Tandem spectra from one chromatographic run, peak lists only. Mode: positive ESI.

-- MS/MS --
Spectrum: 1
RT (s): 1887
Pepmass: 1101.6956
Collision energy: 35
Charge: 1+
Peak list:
339.242; 75
357.362; 23
372.102; 20
391.261; 38
485.241; 164
486.261; 87
504.317; 58
514.213; 35
536.271; 44
598.335; 31
607.360; 105
619.482; 29
632.241; 50
647.307; 269
665.212; 999
745.305; 24
834.258; 22
859.358; 32
891.458; 35
892.255; 49
970.588; 23
988.553; 41
1043.473; 187
1073.378; 25
1083.624; 224

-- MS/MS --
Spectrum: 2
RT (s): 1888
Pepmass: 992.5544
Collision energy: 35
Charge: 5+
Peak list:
700.521; 460
736.723; 194
755.999; 298
764.530; 749
821.054; 651
830.639; 158
892.700; 293
911.712; 227
917.935; 271
934.700; 346
944.630; 415
945.291; 129
949.186; 588
998.743; 199
1048.231; 961
1049.271; 134
1064.460; 238
1065.190; 303
1104.485; 741
1105.142; 999
1106.451; 161
1107.342; 855
1114.432; 168
1144.453; 209
1145.229; 205
1182.468; 151
1187.371; 140
1188.895; 250
1189.720; 155
1207.271; 317
1235.679; 408
1236.489; 302
1245.444; 151
1273.942; 631
1376.353; 759
1377.174; 288

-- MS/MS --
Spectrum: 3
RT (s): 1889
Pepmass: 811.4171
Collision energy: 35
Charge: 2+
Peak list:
308.283; 37
421.243; 29
456.231; 27
533.743; 24
538.158; 38
665.740; 153
666.421; 200
680.009; 903
681.002; 162
682.279; 20
714.113; 36
722.685; 281
723.509; 52
727.517; 94
736.247; 625
736.973; 999
780.147; 37
788.068; 207
788.904; 66
792.641; 36
793.469; 77
794.290; 39
994.380; 65
995.402; 43
1065.456; 102
1066.440; 87
1136.580; 24
1164.487; 261
1165.482; 201
1166.548; 42
1221.421; 131
1222.482; 132
1223.497; 47

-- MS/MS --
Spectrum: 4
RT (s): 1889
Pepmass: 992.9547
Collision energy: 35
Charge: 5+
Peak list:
666.231; 103
698.965; 181
700.296; 234
700.967; 102
736.666; 98
755.884; 271
764.506; 542
820.852; 360
821.498; 131
849.620; 189
911.567; 210
912.205; 172
917.992; 221
934.612; 395
944.639; 294
949.250; 503
1048.285; 749
1064.456; 242
1065.070; 226
1104.772; 999
1105.660; 145
1107.245; 610
1114.139; 172
1144.744; 261
1187.244; 104
1188.497; 260
1207.102; 232
1235.685; 352
1236.401; 143
1245.166; 189
1273.649; 225
1274.282; 387
1366.915; 93
1376.062; 208
1376.709; 378
1399.528; 124

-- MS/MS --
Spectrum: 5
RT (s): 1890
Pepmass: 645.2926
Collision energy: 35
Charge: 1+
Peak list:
448.159; 69
460.200; 31
476.129; 23
477.104; 46
490.201; 82
492.217; 41
522.136; 79
595.263; 63
613.153; 999

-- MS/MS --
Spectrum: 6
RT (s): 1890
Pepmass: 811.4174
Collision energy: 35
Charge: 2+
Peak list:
308.209; 63
439.144; 36
456.191; 35
498.070; 29
533.431; 28
538.326; 38
609.261; 29
657.368; 43
665.832; 199
666.454; 272
671.544; 49
679.753; 504
680.472; 940
681.448; 76
722.734; 320
723.510; 73
727.992; 123
736.228; 585
736.846; 999
737.480; 338
780.316; 27
788.164; 209
788.966; 43
793.163; 137
793.983; 98
994.422; 69
995.485; 85
1065.381; 135
1066.484; 108
1067.427; 59
1164.445; 282
1165.462; 373
1166.529; 78
1221.485; 140
1222.494; 155
1223.563; 71

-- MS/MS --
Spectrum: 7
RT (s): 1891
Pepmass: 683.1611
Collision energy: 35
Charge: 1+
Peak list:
260.129; 35
281.141; 23
298.114; 49
315.082; 77
316.047; 39
331.101; 999
353.018; 34

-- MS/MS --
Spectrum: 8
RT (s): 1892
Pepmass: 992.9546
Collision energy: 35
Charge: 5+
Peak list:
698.977; 178
700.265; 593
700.973; 297
736.707; 160
755.719; 216
764.561; 575
820.981; 525
830.562; 275
878.603; 142
892.610; 246
911.579; 267
918.202; 415
934.566; 575
944.601; 545
949.129; 615
950.214; 132
1047.848; 411
1048.500; 613
1064.345; 295
1065.026; 337
1104.493; 925
1105.098; 881
1107.128; 999
1107.947; 135
1114.253; 290
1144.374; 134
1145.004; 428
1188.956; 277
1207.336; 216
1235.755; 712
1236.539; 172
1245.049; 162
1245.838; 133
1273.913; 851
1274.705; 170
1376.495; 581

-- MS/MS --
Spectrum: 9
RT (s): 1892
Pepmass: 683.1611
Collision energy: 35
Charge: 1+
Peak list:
260.100; 39
281.194; 22
298.075; 56
315.080; 74
316.079; 51
331.105; 999
353.096; 30

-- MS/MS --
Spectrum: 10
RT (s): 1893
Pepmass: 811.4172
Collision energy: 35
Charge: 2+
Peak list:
308.146; 42
407.333; 22
439.197; 23
456.082; 35
533.718; 28
538.155; 28
666.081; 253
666.908; 55
671.035; 21
671.921; 39
680.091; 946
680.991; 178
722.603; 211
723.452; 57
728.134; 76
736.230; 497
736.970; 999
737.897; 80
780.372; 28
787.763; 61
788.441; 157
793.138; 112
793.916; 31
994.441; 72
995.489; 35
1065.384; 105
1066.338; 107
1067.522; 31
1164.500; 184
1165.460; 191
1166.439; 80
1182.643; 22
1221.446; 96
1222.587; 98
1223.456; 32

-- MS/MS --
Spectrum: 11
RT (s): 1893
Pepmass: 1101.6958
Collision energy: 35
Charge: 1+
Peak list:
339.339; 57
372.376; 29
391.254; 38
485.356; 164
486.334; 106
504.285; 49
514.132; 24
598.273; 21
607.297; 99
619.285; 21
632.204; 36
637.323; 25
647.239; 270
665.222; 999
745.213; 31
834.285; 23
859.344; 27
891.359; 63
892.393; 49
970.408; 34
988.451; 27
1043.370; 173
1083.591; 249

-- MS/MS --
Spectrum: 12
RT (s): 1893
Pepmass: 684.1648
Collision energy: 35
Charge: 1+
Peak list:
260.052; 36
261.205; 20
273.072; 20
298.143; 58
299.099; 34
315.082; 74
316.101; 86
317.084; 30
331.131; 999
332.091; 531
353.053; 42

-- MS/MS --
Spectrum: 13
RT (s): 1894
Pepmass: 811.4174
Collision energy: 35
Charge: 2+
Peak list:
308.143; 36
538.170; 24
626.303; 23
657.588; 24
666.089; 232
666.898; 76
671.112; 25
679.848; 424
680.577; 431
722.365; 73
723.084; 174
727.682; 60
728.371; 47
736.634; 999
737.383; 211
788.194; 170
788.867; 29
793.615; 86
794.388; 27
994.397; 55
995.364; 34
1065.436; 75
1066.508; 75
1164.448; 197
1165.481; 177
1166.455; 58
1221.485; 88
1222.546; 101
1223.548; 28

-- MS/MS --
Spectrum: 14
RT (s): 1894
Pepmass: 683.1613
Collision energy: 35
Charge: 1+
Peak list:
260.085; 34
298.076; 50
315.048; 63
316.050; 46
331.085; 999
353.091; 37

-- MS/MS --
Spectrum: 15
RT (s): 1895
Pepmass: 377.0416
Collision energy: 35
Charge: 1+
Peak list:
307.969; 583
308.917; 999

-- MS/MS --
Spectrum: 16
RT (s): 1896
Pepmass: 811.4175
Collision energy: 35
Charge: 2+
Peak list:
308.172; 34
421.283; 30
538.296; 26
555.306; 21
612.015; 25
657.097; 30
657.867; 26
666.127; 329
666.973; 77
671.135; 30
680.079; 926
681.027; 173
722.678; 226
723.452; 52
727.635; 94
728.432; 37
736.269; 569
736.939; 999
737.947; 42
788.138; 245
788.999; 43
793.144; 83
794.005; 54
994.457; 49
995.473; 35
1065.423; 135
1066.410; 75
1067.454; 23
1164.482; 223
1165.469; 220
1166.516; 76
1221.466; 97
1222.492; 108
1223.636; 58

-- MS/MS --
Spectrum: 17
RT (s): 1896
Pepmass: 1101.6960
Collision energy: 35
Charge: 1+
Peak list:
339.163; 59
357.290; 26
372.180; 24
391.279; 45
485.275; 170
486.257; 98
504.234; 74
514.231; 40
536.235; 28
598.241; 21
607.240; 123
632.430; 38
637.338; 23
647.309; 290
665.225; 999
745.191; 34
834.282; 25
874.344; 23
891.309; 45
892.281; 77
970.360; 38
988.262; 38
1042.947; 58
1043.572; 117
1083.462; 272

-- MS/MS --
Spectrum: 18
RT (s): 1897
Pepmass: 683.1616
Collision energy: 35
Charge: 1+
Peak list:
260.150; 32
273.054; 22
281.182; 24
298.097; 45
315.008; 71
316.127; 51
331.091; 999
353.077; 32

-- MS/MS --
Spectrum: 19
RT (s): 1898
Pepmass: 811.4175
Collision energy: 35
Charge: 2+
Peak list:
308.329; 23
657.453; 21
666.084; 186
666.987; 54
671.239; 32
679.738; 305
680.503; 531
681.434; 21
713.976; 21
722.364; 84
723.026; 144
727.330; 24
727.965; 57
736.574; 999
737.433; 182
788.102; 150
788.972; 49
793.138; 77
793.980; 45
994.456; 40
995.466; 38
1065.364; 88
1066.434; 71
1164.458; 205
1165.547; 176
1166.533; 45
1221.509; 80
1222.515; 91
1223.510; 36

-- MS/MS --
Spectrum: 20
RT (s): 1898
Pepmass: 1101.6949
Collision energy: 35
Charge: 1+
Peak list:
339.247; 68
357.282; 33
372.197; 21
485.297; 173
486.238; 66
504.260; 44
514.240; 38
536.223; 23
598.214; 24
607.420; 118
632.230; 70
647.321; 311
664.702; 85
665.349; 999
745.298; 27
834.422; 31
859.343; 36
891.174; 39
892.058; 48
970.506; 45
988.474; 45
1043.428; 218
1083.508; 288

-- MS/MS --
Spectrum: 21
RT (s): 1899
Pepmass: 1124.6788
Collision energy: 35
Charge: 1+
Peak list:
863.433; 30
864.549; 39
898.479; 22
949.575; 27
994.502; 66
995.535; 90
1037.520; 41
1038.543; 54
1062.631; 22
1065.537; 762
1066.546; 999
1067.630; 53
1095.584; 23
1096.542; 26
1105.678; 188
1106.622; 220

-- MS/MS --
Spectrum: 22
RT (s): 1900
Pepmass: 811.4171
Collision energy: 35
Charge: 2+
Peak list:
308.264; 26
658.146; 31
666.212; 252
666.976; 65
680.116; 664
681.052; 169
722.277; 70
723.003; 162
727.656; 56
728.459; 49
736.593; 999
737.431; 286
788.106; 182
788.907; 36
793.258; 70
794.187; 57
994.351; 37
995.402; 26
1065.336; 106
1066.345; 57
1137.562; 22
1164.553; 164
1165.451; 185
1166.542; 57
1221.515; 111
1222.472; 105
1223.583; 38

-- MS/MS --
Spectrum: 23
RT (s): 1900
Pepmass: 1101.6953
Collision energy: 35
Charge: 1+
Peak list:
339.272; 73
357.257; 34
372.243; 23
391.285; 32
485.308; 155
486.296; 76
504.311; 46
514.381; 22
607.318; 118
619.305; 23
632.368; 60
647.215; 240
665.226; 999
745.340; 23
859.406; 49
891.288; 47
892.221; 62
970.446; 28
988.395; 27
1043.403; 207
1083.462; 247

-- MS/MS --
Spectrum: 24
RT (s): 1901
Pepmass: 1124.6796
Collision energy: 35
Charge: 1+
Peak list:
863.503; 34
864.536; 28
898.507; 22
948.564; 30
949.601; 23
994.544; 89
995.575; 82
1037.540; 57
1038.541; 68
1062.671; 20
1065.597; 999
1066.577; 976
1067.550; 40
1095.610; 32
1096.616; 39
1105.585; 237
1106.589; 265

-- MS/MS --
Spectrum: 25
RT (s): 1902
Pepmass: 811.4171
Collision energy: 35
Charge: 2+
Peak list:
308.254; 26
538.229; 22
666.107; 214
666.918; 44
671.159; 21
679.753; 305
680.483; 380
681.407; 36
722.644; 152
723.453; 35
727.709; 62
728.450; 34
736.572; 999
737.531; 125
787.735; 82
788.655; 84
793.322; 57
794.152; 30
994.446; 38
995.434; 30
1065.373; 48
1066.443; 58
1164.467; 188
1165.484; 129
1166.553; 37
1221.506; 105
1222.538; 73
1223.552; 24

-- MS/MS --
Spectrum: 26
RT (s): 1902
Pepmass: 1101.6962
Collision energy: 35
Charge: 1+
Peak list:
339.164; 64
372.184; 24
391.247; 28
485.296; 134
486.200; 58
504.218; 46
514.335; 26
598.370; 28
607.185; 109
632.283; 41
637.213; 27
647.206; 233
665.297; 999
745.079; 27
834.365; 31
891.547; 30
892.411; 61
970.493; 26
988.491; 21
1043.426; 163
1073.419; 25
1083.581; 236

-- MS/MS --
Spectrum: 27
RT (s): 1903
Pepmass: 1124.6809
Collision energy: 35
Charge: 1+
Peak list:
863.390; 43
864.513; 37
898.468; 20
949.614; 23
994.565; 83
995.565; 85
1037.582; 55
1038.587; 58
1062.696; 20
1065.528; 895
1066.561; 999
1067.662; 40
1095.541; 29
1096.575; 34
1105.585; 203
1106.599; 245

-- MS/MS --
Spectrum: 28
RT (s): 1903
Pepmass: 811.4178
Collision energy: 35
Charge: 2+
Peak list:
308.257; 36
421.416; 32
439.128; 22
456.232; 34
611.645; 22
657.733; 24
666.038; 231
666.871; 77
671.356; 54
680.064; 778
680.939; 218
713.886; 22
722.607; 182
723.500; 67
727.672; 78
728.368; 38
736.265; 564
736.985; 999
780.154; 31
787.698; 83
788.520; 168
793.395; 81
994.394; 53
995.390; 54
1065.393; 119
1066.479; 80
1067.527; 22
1136.585; 28
1164.484; 220
1165.473; 175
1166.498; 80
1221.470; 96
1222.495; 165
1223.478; 33

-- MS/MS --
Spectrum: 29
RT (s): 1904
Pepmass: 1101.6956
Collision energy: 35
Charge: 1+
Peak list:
339.217; 41
357.172; 24
372.283; 23
391.195; 34
485.282; 212
486.222; 66
504.421; 40
514.047; 21
536.283; 29
607.300; 109
632.216; 31
647.273; 265
665.191; 999
745.413; 37
859.283; 27
874.439; 20
891.329; 36
892.329; 55
970.249; 22
988.441; 46
1043.386; 160
1083.578; 200

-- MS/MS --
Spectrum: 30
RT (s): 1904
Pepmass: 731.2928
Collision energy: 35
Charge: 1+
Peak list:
448.308; 27
460.185; 25
562.187; 22
563.172; 31
564.196; 25
576.175; 136
595.357; 35
608.144; 141
613.244; 82
655.164; 70
681.141; 77
699.156; 999

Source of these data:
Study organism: Spinacia oleracea
MS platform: LTQ-FT (Thermo Fisher Scientific)
This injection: treatment: no film; tissue: leaf; cultivar: Wasesaradaakari; organism: Spinacia oleracea
Accession: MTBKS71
